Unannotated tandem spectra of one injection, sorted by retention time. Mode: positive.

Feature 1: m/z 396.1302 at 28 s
VS [>50%]: 396.1296 | S [20-50%]: 378.1222 | M [5-20%]: 350.1223,337.1169,288.0856,287.0826,246.0755,234.0734,233.0685,216.0640,215.0588,200.0717 | W [<5%]: 305.0916,274.0700

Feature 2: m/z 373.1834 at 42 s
VS [>50%]: 373.1843 | M [5-20%]: 371.1715,203.0542 | W [<5%]: 355.1703,213.1118,212.0935,195.1096

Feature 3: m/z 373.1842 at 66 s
VS [>50%]: 373.1838 | S [20-50%]: 371.1671 | M [5-20%]: 203.0519 | W [<5%]: 355.1697,283.1507

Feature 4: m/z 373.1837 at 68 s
VS [>50%]: 373.1834 | S [20-50%]: 371.1686 | W [<5%]: 355.1760

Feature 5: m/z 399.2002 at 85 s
VS [>50%]: 227.1271 | S [20-50%]: 196.0959 | M [5-20%]: 228.1267,211.1291,149.0975 | W [<5%]: 213.1073

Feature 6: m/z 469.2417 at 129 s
VS [>50%]: 223.0951 | S [20-50%]: 209.1143 | M [5-20%]: 269.1361,227.1255,225.1079,224.0979,221.0802,205.0847 | W [<5%]: 210.1164

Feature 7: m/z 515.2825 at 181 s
VS [>50%]: 269.1362,209.1153 | M [5-20%]: 270.1395,210.1178 | W [<5%]: 271.1428,267.1209,207.0990

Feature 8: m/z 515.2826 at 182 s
VS [>50%]: 269.1363 | S [20-50%]: 209.1152 | M [5-20%]: 270.1391,267.1201 | W [<5%]: 271.1432,268.1236,210.1183,207.0995,153.1280

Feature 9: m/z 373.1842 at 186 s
VS [>50%]: 373.1833 | M [5-20%]: 371.1664,203.0532 | W [<5%]: 355.1714,353.1542,283.1524,149.0679,144.0996

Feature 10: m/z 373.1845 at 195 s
VS [>50%]: 373.1853,371.1682,105.0333 | M [5-20%]: 358.0947,355.1775,313.1246,283.1521,252.1612,203.0467,197.0777,179.0710,135.1183,107.0844

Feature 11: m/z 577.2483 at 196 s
VS [>50%]: 517.2262 | S [20-50%]: 577.2466,518.2291,355.1736,337.1627 | M [5-20%]: 343.1721,338.1656 | W [<5%]: 519.2311,356.1782,347.1158,173.0826,155.0702,153.1288,135.1159

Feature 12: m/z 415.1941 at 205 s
VS [>50%]: 355.1735 | M [5-20%]: 356.1764,216.1239,202.1069 | W [<5%]: 415.1941,357.1803,337.1642,265.1430,242.1380,217.1291,159.0657,145.0502,123.1166,115.0394

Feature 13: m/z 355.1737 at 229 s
VS [>50%]: 355.1742 | M [5-20%]: 353.1584,337.1631,203.0738,153.0922,146.1171,144.1026,135.1163,125.0863,123.1171,107.0866

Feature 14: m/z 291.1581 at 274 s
VS [>50%]: 291.1567 | M [5-20%]: 183.0678,155.0355,149.0977,123.0817 | W [<5%]: 187.1116,165.0859,151.1147,149.0579,147.0806,133.0980,121.1029,119.0861,107.0866

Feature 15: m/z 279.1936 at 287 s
VS [>50%]: 279.1957 | M [5-20%]: 277.1786,177.0893,159.1164,151.0758,148.0830,145.1018,139.0038,133.0993,119.0845,107.0848,93.0722,91.0567,81.0708

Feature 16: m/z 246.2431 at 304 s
VS [>50%]: 246.2416 | M [5-20%]: 244.2099,228.2334,180.1782,163.1511,133.1042,107.0863,105.0706,102.0902,95.0849 | W [<5%]: 149.0603,131.0850,109.0987,83.0829

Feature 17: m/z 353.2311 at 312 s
VS [>50%]: 353.2305,167.1069,163.0757,139.1127,135.1170,121.1015,107.0858 | S [20-50%]: 153.1274,149.0954,123.1163,109.1012,105.0700,95.0852,93.0711

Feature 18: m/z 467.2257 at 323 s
VS [>50%]: 347.1832 | S [20-50%]: 407.2044,348.1866,195.0639 | M [5-20%]: 467.2251,408.2061,405.2235,405.1913,345.1666,255.0856,151.1138,135.1156 | W [<5%]: 345.2029,127.0761

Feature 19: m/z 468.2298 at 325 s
VS [>50%]: 255.0844,195.0631 | S [20-50%]: 407.2045,347.1825 | M [5-20%]: 408.2085,348.1874,256.0885,196.0675 | W [<5%]: 349.1883,345.1693,235.1314,175.1099,135.1172,127.0757

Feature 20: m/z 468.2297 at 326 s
VS [>50%]: 347.1830,255.0846,195.0636 | S [20-50%]: 407.2039 | M [5-20%]: 408.2073,348.1870,256.0881,196.0665,135.1162 | W [<5%]: 405.2229,349.1871,175.1111,155.0699,151.1133

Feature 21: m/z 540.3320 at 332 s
VS [>50%]: 480.3109 | S [20-50%]: 481.3141 | M [5-20%]: 540.3323,482.3181,354.2445 | W [<5%]: 463.3031,462.3009,434.3069,417.2267,369.2672,355.2463,242.1898,135.1191

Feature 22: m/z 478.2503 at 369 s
VS [>50%]: 357.2039 | S [20-50%]: 417.2247,359.2189,358.2064,205.0844 | M [5-20%]: 419.2388,418.2281,360.2232,265.1049,207.0993,135.1180 | W [<5%]: 206.0882,167.1081,139.1119

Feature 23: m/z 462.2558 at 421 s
VS [>50%]: 207.0996 | S [20-50%]: 401.2309,341.2087,267.1208 | M [5-20%]: 343.2245,342.2120,208.1034,135.1172 | W [<5%]: 462.2536,403.2455,402.2340,268.1237,107.0854,93.0696

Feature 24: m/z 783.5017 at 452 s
VS [>50%]: 343.2249 | S [20-50%]: 403.2459,344.2282,184.0737 | M [5-20%]: 404.2495 | W [<5%]: 405.2532,345.2315,322.2475,321.2423,185.0768,153.1278,152.1155,151.1126,135.1176

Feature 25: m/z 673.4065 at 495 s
VS [>50%]: 673.4065 | M [5-20%]: 671.4096,635.4218,611.3895,135.1161 | W [<5%]: 615.3807,614.3683,613.3751,553.3514,493.3264,153.1289,151.1094,149.0986,107.0867

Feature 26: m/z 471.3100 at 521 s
VS [>50%]: 411.2883 | S [20-50%]: 412.2932 | M [5-20%]: 413.2928,409.2701,321.2372,317.2093,135.1181 | W [<5%]: 469.3338,469.2941,259.1750,175.1088,133.0976,121.0989,81.0715

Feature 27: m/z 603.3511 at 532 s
VS [>50%]: 343.2237 | S [20-50%]: 344.2277,273.1808,251.1247,191.1049,135.1152 | M [5-20%]: 601.3798,545.3829,541.3551,389.2489,301.1783,252.1281,235.1318,175.1093

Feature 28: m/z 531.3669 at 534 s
VS [>50%]: 471.3449 | S [20-50%]: 472.3475,469.3267,319.2243 | M [5-20%]: 531.3663,529.3588,475.3796,473.3587,470.3337,335.2211,153.1288,151.1136,135.1151,133.1033

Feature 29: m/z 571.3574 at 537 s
VS [>50%]: 511.3418 | S [20-50%]: 512.3435,509.3249,343.2221 | M [5-20%]: 569.3900,569.3464,513.3530,513.3214,395.2635,345.2073,341.2084,191.1050,155.1055,135.1180

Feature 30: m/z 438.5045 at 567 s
VS [>50%]: 438.5036 | W [<5%]: 135.1184

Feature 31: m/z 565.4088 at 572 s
VS [>50%]: 505.3863 | S [20-50%]: 506.3903 | M [5-20%]: 565.4088,563.3945,282.2788,135.1166 | W [<5%]: 562.3978,507.3979,445.3557,153.1292,151.1108

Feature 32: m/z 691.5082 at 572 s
VS [>50%]: 691.5115 | S [20-50%]: 689.4904 | M [5-20%]: 688.4971,674.5103,632.4503,631.4628,629.4319,506.3509,436.2721,319.2255,167.1095,135.1186 | W [<5%]: 505.3438,153.1273

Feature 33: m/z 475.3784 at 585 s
VS [>50%]: 361.1936 | S [20-50%]: 417.2566,362.1959,305.1303 | M [5-20%]: 418.2627,306.1324,249.0683 | W [<5%]: 473.3223,363.2026,305.0635,250.0723,193.1206,147.1166,109.1019

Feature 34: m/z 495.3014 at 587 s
VS [>50%]: 495.3004 | M [5-20%]: 494.5669 | W [<5%]: 495.5767

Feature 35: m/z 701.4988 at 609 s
VS [>50%]: 641.4747 | S [20-50%]: 701.4962,642.4757,603.5337,489.3574 | M [5-20%]: 699.4897,644.4782,643.4785,643.4618,639.4611,604.5394,490.3684,339.2899,135.1178

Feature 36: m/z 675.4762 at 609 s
VS [>50%]: 675.4822,615.4626 | S [20-50%]: 673.5010,672.4883,616.4617,613.4385,359.2193 | M [5-20%]: 617.4631,578.5206,577.5210,523.3688,464.3470,463.3398,135.1173

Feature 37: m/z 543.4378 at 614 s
VS [>50%]: 543.4409 | M [5-20%]: 541.4016 | W [<5%]: 261.1894

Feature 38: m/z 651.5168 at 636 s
VS [>50%]: 651.5178 | M [5-20%]: 649.4970 | W [<5%]: 649.4078,648.4954,648.4373,339.2871,339.2507,313.2735,153.1257

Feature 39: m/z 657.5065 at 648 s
VS [>50%]: 657.5040,655.4921 | M [5-20%]: 655.4151,599.4680,598.4522,597.4476,445.3319,375.2579,319.2228

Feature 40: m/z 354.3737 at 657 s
VS [>50%]: 354.3735 | M [5-20%]: 336.3620

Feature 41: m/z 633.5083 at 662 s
VS [>50%]: 633.5051,631.4921 | M [5-20%]: 319.2299 | W [<5%]: 630.5926,321.2366

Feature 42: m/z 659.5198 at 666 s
VS [>50%]: 659.5197,657.5070 | M [5-20%]: 319.2255 | W [<5%]: 657.4084,657.3644,599.4716,599.4399,377.2689,375.2478,339.2882,321.2425

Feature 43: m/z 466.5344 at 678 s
VS [>50%]: 466.5352 | M [5-20%]: 343.2252

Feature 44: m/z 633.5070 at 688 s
VS [>50%]: 633.5060 | W [<5%]: 631.4527,436.4156

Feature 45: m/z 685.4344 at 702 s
VS [>50%]: 685.4355 | W [<5%]: 683.5162

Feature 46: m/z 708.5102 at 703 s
VS [>50%]: 664.4548,663.4531,607.3896,551.3271,495.2664 | S [20-50%]: 608.3934,552.3311,496.2688 | M [5-20%]: 665.4505,609.3970,553.3353,439.2049 | W [<5%]: 708.5101,440.2029

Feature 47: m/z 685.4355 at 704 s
VS [>50%]: 685.4362

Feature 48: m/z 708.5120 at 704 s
VS [>50%]: 663.4534,607.3911,551.3282,495.2662 | S [20-50%]: 664.4573,608.3949,552.3323 | M [5-20%]: 665.4594,609.3961,553.3358,496.2697,439.2035 | W [<5%]: 708.5147,440.2067

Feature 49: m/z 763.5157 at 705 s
VS [>50%]: 101.0711 | M [5-20%]: 707.4991,184.0741,146.9822 | W [<5%]: 761.5314,760.5823,708.4956,607.3879,583.5037,279.2714,102.0738,100.1125

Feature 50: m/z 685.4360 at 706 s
VS [>50%]: 685.4359

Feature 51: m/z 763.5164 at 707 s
VS [>50%]: 101.0713 | M [5-20%]: 707.4984,184.0728,146.9823,102.0737 | W [<5%]: 761.5974,760.5842,760.5320,708.5092,607.4011,583.5140,561.5222,279.2674,98.0708

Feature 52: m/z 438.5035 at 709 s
VS [>50%]: 438.5072 | M [5-20%]: 436.4868,377.2292 | W [<5%]: 134.9988

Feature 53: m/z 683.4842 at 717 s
VS [>50%]: 615.4968 | S [20-50%]: 616.5003 | M [5-20%]: 617.5058,90.9779 | W [<5%]: 681.5403,616.4182,325.2130,115.9596

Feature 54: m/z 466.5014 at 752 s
VS [>50%]: 466.5014 | M [5-20%]: 270.2915,242.2508 | W [<5%]: 464.5162

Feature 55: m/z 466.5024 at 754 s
VS [>50%]: 466.4988 | M [5-20%]: 464.5204,242.2489

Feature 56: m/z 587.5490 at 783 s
VS [>50%]: 587.5485 | W [<5%]: 584.5538

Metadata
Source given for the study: food metagenome
Mass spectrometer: maXis
Setting: solid material, frozen
Extract: ethanol-water (19:1)
Method: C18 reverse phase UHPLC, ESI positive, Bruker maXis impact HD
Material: Cardamom_dried
Food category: food_source_plant
Title: GFOP - Food - Beverage - Data set 1
Tags: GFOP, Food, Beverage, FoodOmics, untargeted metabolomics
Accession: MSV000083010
